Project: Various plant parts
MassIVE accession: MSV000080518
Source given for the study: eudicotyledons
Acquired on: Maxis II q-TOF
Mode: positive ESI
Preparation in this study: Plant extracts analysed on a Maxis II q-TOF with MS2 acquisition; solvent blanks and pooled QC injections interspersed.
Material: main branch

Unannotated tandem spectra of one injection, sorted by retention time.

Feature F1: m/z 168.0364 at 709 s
81.075: 102 | 89.060: 50
91.048: 51 | 95.127: 52
98.918: 49 | 105.039: 67
109.001: 185 | 109.081: 47
124.086: 132 | 125.084: 73
126.053: 66 | 127.102: 63
127.120: 60 | 128.050: 73
149.063: 81 | 150.066: 219
150.932: 59 | 151.011: 999
151.064: 106 | 151.098: 236
152.097: 53 | 168.036: 662

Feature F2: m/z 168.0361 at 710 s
84.952: 102 | 89.062: 231
107.070: 84 | 109.002: 86
123.052: 106 | 123.083: 125
124.086: 90 | 125.089: 444
126.065: 78 | 126.087: 87
127.087: 205 | 143.040: 64
148.932: 95 | 150.068: 136
151.011: 999 | 151.065: 130
151.095: 418 | 152.019: 66
152.095: 104 | 168.037: 606

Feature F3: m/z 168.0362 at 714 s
82.031: 127 | 82.943: 144
83.030: 96 | 89.068: 221
107.964: 157 | 109.043: 131
123.076: 133 | 125.087: 455
126.080: 238 | 130.918: 96
150.061: 470 | 151.013: 999
151.040: 81 | 151.095: 446
152.010: 214 | 153.015: 129
161.884: 173 | 168.035: 995

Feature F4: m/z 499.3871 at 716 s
109.102: 48 | 121.103: 66
135.116: 56 | 149.132: 76
161.074: 60 | 163.146: 70
177.163: 68 | 204.180: 47
241.104: 95 | 286.263: 47
421.346: 71 | 439.352: 59
441.369: 52 | 462.355: 56
463.353: 159 | 465.372: 999
466.375: 233

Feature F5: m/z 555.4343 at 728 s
181.121: 81 | 197.079: 122
236.127: 999 | 237.130: 157
254.137: 449 | 255.143: 68
366.262: 368 | 367.266: 73

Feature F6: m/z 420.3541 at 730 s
81.073: 68 | 83.025: 51
137.132: 50 | 165.091: 155
205.122: 83 | 231.135: 43
360.323: 999 | 361.326: 267
403.241: 41

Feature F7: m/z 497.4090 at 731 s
81.063: 180 | 85.069: 140
95.089: 189 | 147.113: 99
163.095: 125 | 163.149: 179
165.089: 222 | 166.092: 116
171.117: 108 | 175.144: 174
181.157: 136 | 193.159: 104
203.185: 174 | 221.126: 145
231.210: 145 | 249.156: 254
258.190: 128 | 264.130: 111
278.148: 115 | 325.231: 131
381.316: 163 | 397.339: 101
402.941: 157 | 403.293: 108
411.344: 104 | 421.351: 229
423.322: 923 | 424.324: 131
439.350: 645 | 454.248: 113
455.240: 189 | 479.418: 115
481.339: 128 | 495.044: 99
495.854: 103 | 497.403: 999

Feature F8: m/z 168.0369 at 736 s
82.028: 113 | 93.070: 136
93.087: 82 | 108.058: 147
110.061: 118 | 123.052: 66
123.076: 90 | 124.082: 93
125.080: 276 | 126.051: 95
126.074: 228 | 137.849: 72
139.873: 72 | 140.117: 108
150.066: 231 | 151.011: 999
151.077: 84 | 151.096: 280
152.009: 373 | 168.039: 750

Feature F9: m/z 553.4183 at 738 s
204.137: 168 | 234.111: 999
235.115: 121 | 236.127: 87
252.123: 459 | 253.127: 70
254.136: 67 | 267.174: 45
276.122: 686 | 276.157: 41
277.123: 92 | 294.132: 445
295.133: 88 | 295.162: 96
313.178: 175 | 350.196: 598
351.196: 127 | 364.247: 89
406.260: 389 | 407.262: 65
462.318: 51

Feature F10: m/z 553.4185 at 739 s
204.140: 83 | 234.111: 999
235.115: 165 | 252.121: 477
253.125: 84 | 276.121: 398
277.126: 47 | 294.133: 350
295.134: 44 | 295.166: 80
313.178: 173 | 350.197: 285
351.197: 80 | 364.248: 141
406.259: 168

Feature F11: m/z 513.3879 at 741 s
109.103: 98 | 118.080: 90
153.054: 266 | 164.921: 140
166.107: 96 | 170.087: 98
171.064: 539 | 197.088: 96
217.195: 88 | 228.122: 128
233.078: 128 | 245.151: 98
249.192: 88 | 250.188: 98
283.173: 214 | 284.184: 114
292.787: 102 | 293.168: 88
295.169: 206 | 301.204: 110
310.303: 92 | 311.190: 108
313.167: 199 | 313.248: 116
349.292: 98 | 358.853: 130
397.303: 106 | 433.147: 128
451.375: 999 | 452.378: 389
478.389: 88 | 489.232: 94
498.371: 100 | 511.095: 122
511.348: 136 | 513.384: 322

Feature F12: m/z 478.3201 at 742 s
153.054: 76 | 171.064: 202
365.194: 16 | 478.322: 999

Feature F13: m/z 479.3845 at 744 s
171.064: 68 | 477.319: 999
479.386: 584

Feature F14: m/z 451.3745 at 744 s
82.947: 5 | 83.088: 6
99.077: 8 | 124.083: 8
161.141: 8 | 254.268: 6
276.048: 6 | 391.282: 116
391.331: 7 | 392.280: 23
449.321: 7 | 449.365: 13
451.375: 999

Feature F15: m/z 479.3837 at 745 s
477.316: 443 | 477.384: 27
479.385: 999

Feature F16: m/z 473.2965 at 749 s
171.065: 215 | 413.265: 999
414.269: 314 | 415.270: 45

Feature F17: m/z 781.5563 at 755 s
391.281: 971 | 392.283: 254
413.265: 999 | 414.268: 295

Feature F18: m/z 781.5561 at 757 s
391.280: 999 | 392.283: 203
413.265: 958 | 414.268: 261

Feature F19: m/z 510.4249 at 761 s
71.092: 214 | 80.949: 74
83.024: 91 | 89.064: 99
93.068: 89 | 113.080: 100
123.122: 78 | 168.037: 150
168.122: 77 | 179.180: 78
182.121: 74 | 191.178: 69
208.102: 78 | 210.113: 999
210.174: 73 | 228.122: 437
231.131: 82 | 231.224: 74
250.106: 69 | 263.180: 73
295.167: 123 | 301.265: 88
322.249: 122 | 340.245: 73
391.292: 104 | 392.282: 143
426.317: 184 | 427.312: 70
451.349: 70 | 452.377: 101
459.423: 69 | 463.369: 78
469.375: 100 | 475.373: 150
508.260: 91 | 510.424: 649

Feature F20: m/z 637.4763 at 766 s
251.134: 52 | 269.150: 83
278.135: 69 | 289.190: 142
311.159: 78 | 317.184: 548
318.188: 107 | 335.196: 999
336.198: 168 | 337.199: 44
353.206: 181 | 363.263: 297
364.268: 53 | 377.203: 101
381.274: 177 | 382.279: 42
423.284: 564 | 424.289: 175
447.323: 191 | 448.330: 47
465.332: 200 | 466.331: 79
495.302: 78 | 507.343: 87
525.360: 72 | 553.429: 69
577.456: 393 | 578.460: 185
637.475: 524

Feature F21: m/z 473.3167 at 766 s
97.031: 29 | 153.053: 72
171.065: 609 | 172.067: 77
283.189: 97 | 361.189: 297
362.195: 57 | 413.265: 273
414.268: 54 | 417.255: 595
418.263: 161 | 419.266: 43
473.317: 999

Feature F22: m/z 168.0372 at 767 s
82.033: 82 | 88.003: 96
96.087: 70 | 106.959: 87
107.072: 45 | 109.003: 182
109.043: 60 | 109.085: 165
124.867: 78 | 125.084: 254
127.075: 74 | 133.067: 75
150.054: 75 | 150.089: 78
150.864: 53 | 151.011: 999
151.085: 363 | 152.014: 229
152.122: 68 | 159.995: 91
168.034: 412

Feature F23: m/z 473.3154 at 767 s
153.055: 51 | 171.065: 239
173.078: 34 | 283.195: 49
323.298: 45 | 361.193: 274
413.264: 291 | 414.278: 99
417.253: 837 | 418.261: 192
473.319: 999

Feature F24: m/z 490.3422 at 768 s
361.191: 43 | 417.255: 164
473.317: 999 | 474.320: 328
475.325: 45

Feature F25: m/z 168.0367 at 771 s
82.028: 42 | 109.007: 84
110.074: 90 | 123.076: 44
123.118: 48 | 125.082: 46
126.076: 101 | 140.906: 40
150.064: 40 | 151.010: 999
151.103: 181 | 152.012: 74
152.072: 43 | 152.097: 46
168.036: 496

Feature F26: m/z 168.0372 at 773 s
73.066: 61 | 107.035: 65
108.092: 64 | 109.000: 274
109.072: 43 | 110.008: 58
121.097: 51 | 124.081: 54
125.081: 228 | 125.104: 48
127.051: 65 | 127.133: 56
139.105: 43 | 140.082: 60
150.069: 103 | 151.010: 999
151.070: 223 | 151.097: 174
152.012: 115 | 168.040: 609

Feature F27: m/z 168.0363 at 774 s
90.063: 84 | 93.102: 84
108.045: 62 | 109.007: 152
110.061: 57 | 116.045: 75
121.064: 91 | 121.082: 84
123.080: 64 | 124.091: 170
125.090: 231 | 126.073: 260
131.086: 128 | 138.084: 74
150.030: 75 | 150.067: 202
150.913: 61 | 150.957: 89
151.010: 999 | 151.052: 195
151.091: 195 | 152.014: 116
152.102: 67 | 168.037: 719

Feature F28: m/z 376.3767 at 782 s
71.089: 51 | 85.103: 111
89.062: 382 | 97.105: 42
107.071: 999 | 113.130: 49
127.147: 45 | 359.351: 815
360.354: 237 | 361.352: 40

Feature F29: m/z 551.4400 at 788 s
179.116: 44 | 191.104: 70
197.129: 30 | 206.117: 28
225.122: 169 | 234.109: 220
235.112: 21 | 243.136: 22
252.119: 249 | 253.128: 21
266.142: 34 | 313.180: 41
327.194: 42 | 337.248: 437
338.248: 67 | 355.258: 114
364.245: 144 | 393.309: 51
421.304: 181 | 422.307: 56
439.319: 192 | 440.315: 37
467.382: 144 | 468.385: 27
551.441: 999

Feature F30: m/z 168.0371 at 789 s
83.062: 143 | 84.086: 125
93.076: 249 | 109.000: 112
109.070: 49 | 119.091: 155
124.086: 118 | 124.862: 51
125.084: 184 | 126.076: 125
127.071: 96 | 140.103: 139
150.062: 120 | 151.009: 999
151.064: 104 | 151.094: 325
168.037: 944

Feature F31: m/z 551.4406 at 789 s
179.117: 64 | 190.122: 40
191.109: 60 | 197.136: 35
211.047: 23 | 225.119: 250
226.123: 48 | 234.109: 135
243.135: 45 | 252.122: 237
253.122: 30 | 295.170: 26
309.175: 35 | 309.247: 27
313.178: 47 | 337.247: 559
338.246: 105 | 355.258: 96
356.257: 46 | 364.247: 93
393.304: 43 | 394.317: 31
421.305: 319 | 422.315: 41
439.317: 343 | 440.319: 62
441.324: 23 | 449.372: 25
467.382: 204 | 468.390: 64
549.373: 49 | 551.440: 999

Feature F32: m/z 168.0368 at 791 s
96.044: 42 | 108.997: 44
109.039: 43 | 109.064: 72
123.083: 56 | 124.089: 143
125.084: 150 | 126.089: 43
127.012: 42 | 141.130: 52
149.094: 49 | 151.012: 999
151.071: 90 | 151.096: 184
168.035: 617

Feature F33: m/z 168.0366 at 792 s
71.954: 80 | 82.031: 287
89.061: 112 | 90.065: 80
108.999: 103 | 109.059: 167
121.077: 58 | 123.116: 84
125.090: 319 | 125.107: 92
126.062: 55 | 126.085: 116
135.053: 65 | 140.096: 71
150.074: 70 | 151.011: 999
151.047: 58 | 151.095: 242
168.037: 433

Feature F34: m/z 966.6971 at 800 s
261.220: 43 | 278.246: 42
768.629: 207 | 769.624: 82
770.623: 67 | 786.637: 999
787.642: 513 | 788.637: 359
789.633: 87 | 948.690: 64
949.685: 49

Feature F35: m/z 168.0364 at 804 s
89.062: 54 | 97.064: 93
106.062: 76 | 109.037: 81
110.060: 66 | 111.979: 71
124.090: 61 | 125.088: 360
134.868: 65 | 150.059: 72
151.010: 999 | 151.099: 201
152.017: 132 | 164.925: 94
168.038: 588

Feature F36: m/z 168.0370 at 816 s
82.087: 44 | 109.005: 111
110.069: 55 | 124.086: 88
125.090: 147 | 141.821: 63
142.122: 44 | 150.052: 47
150.140: 48 | 151.009: 999
151.061: 71 | 151.095: 225
168.038: 408

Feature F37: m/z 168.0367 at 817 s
77.049: 64 | 88.041: 43
89.062: 43 | 107.052: 82
109.002: 48 | 109.081: 77
123.083: 66 | 124.085: 149
125.065: 58 | 126.064: 101
127.048: 73 | 127.069: 63
141.124: 60 | 150.064: 213
151.009: 999 | 151.096: 276
152.016: 98 | 152.038: 44
168.039: 459

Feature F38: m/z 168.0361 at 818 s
81.075: 70 | 89.061: 260
105.072: 49 | 109.002: 139
109.072: 55 | 110.058: 65
122.070: 63 | 123.094: 52
124.089: 91 | 125.081: 126
126.085: 106 | 126.102: 62
127.013: 58 | 127.091: 98
127.152: 47 | 136.050: 59
137.042: 76 | 149.075: 58
150.070: 160 | 151.012: 999
151.098: 111 | 168.040: 514

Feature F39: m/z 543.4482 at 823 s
85.064: 65 | 88.078: 141
95.085: 68 | 101.058: 76
118.089: 51 | 123.116: 93
129.053: 58 | 135.109: 65
161.063: 54 | 173.115: 48
175.132: 52 | 203.142: 49
226.180: 72 | 251.176: 61
253.179: 92 | 321.250: 49
361.036: 50 | 395.143: 52
426.380: 49 | 433.317: 63
441.289: 53 | 464.881: 58
467.371: 87 | 479.391: 113
480.386: 101 | 481.391: 999
481.742: 57 | 482.403: 322
486.242: 49 | 499.397: 52
502.422: 80 | 504.378: 79
505.386: 132 | 506.427: 53
541.548: 113 | 543.443: 83

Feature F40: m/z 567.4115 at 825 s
80.948: 50 | 83.023: 367
505.384: 77 | 507.381: 999
508.383: 393 | 509.389: 123
